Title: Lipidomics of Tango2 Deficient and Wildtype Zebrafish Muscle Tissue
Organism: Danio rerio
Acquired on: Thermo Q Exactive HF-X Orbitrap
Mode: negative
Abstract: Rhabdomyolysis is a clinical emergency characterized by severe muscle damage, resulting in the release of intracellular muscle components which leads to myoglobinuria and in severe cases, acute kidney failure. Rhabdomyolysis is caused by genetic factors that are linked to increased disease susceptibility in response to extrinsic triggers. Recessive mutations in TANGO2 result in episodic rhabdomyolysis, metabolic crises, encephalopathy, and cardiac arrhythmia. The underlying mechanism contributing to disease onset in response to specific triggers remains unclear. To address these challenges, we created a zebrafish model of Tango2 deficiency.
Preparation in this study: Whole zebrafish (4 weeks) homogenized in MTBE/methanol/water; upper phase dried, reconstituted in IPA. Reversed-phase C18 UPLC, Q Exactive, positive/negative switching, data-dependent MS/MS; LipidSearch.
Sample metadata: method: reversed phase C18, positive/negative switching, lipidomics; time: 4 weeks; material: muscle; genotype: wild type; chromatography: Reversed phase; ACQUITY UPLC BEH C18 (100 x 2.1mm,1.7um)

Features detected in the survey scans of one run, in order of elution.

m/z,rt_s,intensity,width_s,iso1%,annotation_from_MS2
1028.8720,599,4.6e6,14,-,
1534.1010,600,7.4e6,11,89,
890.5939,601,5.2e6,8,47,
802.5629,603,5.8e8,8,49,
742.5415,603,2.8e8,8,45,
1560.1254,603,5.4e7,6,92,
1586.1407,603,3.7e7,6,95,
1622.1437,603,9.8e6,8,96,
1648.1593,603,4.7e6,8,100,
279.2334,603,3.8e6,8,-,
828.5787,604,2.7e8,8,50,
768.5570,604,1.2e8,8,46,C43H79NO8P-
1612.1563,604,9.9e6,6,92,
1643.1154,604,6.5e6,8,103,
885.5524,605,2.1e8,7,54,
1522.0911,605,1.0e7,7,93,
911.5674,605,6.8e6,7,51,
1496.0747,605,5.9e6,7,86,
1669.1303,605,4.3e6,5,78,
738.5103,606,8.2e7,7,47,
1548.1063,606,7.5e6,7,82,
1594.1446,606,4.5e6,9,94,
1620.1635,606,4.4e6,5,78,
753.5438,606,3.8e6,23,-,
836.5835,608,9.9e7,6,52,
764.5223,608,8.0e7,7,45,
776.5618,608,3.9e7,6,47,
862.6009,608,1.4e7,7,58,
688.4945,608,6.2e6,7,40,
1611.1401,608,3.9e6,17,-,
904.6115,608,3.6e6,9,-,
840.5810,609,1.4e7,7,53,
946.6206,609,8.9e6,6,52,
780.5577,609,7.3e6,7,46,
1572.1074,609,5.3e6,7,97,
1636.1565,609,5.0e6,14,93,
867.5941,609,4.3e6,12,37,
1644.1551,609,4.3e6,6,113,
1584.1123,609,4.0e6,12,-,
698.5595,610,1.4e7,6,42,
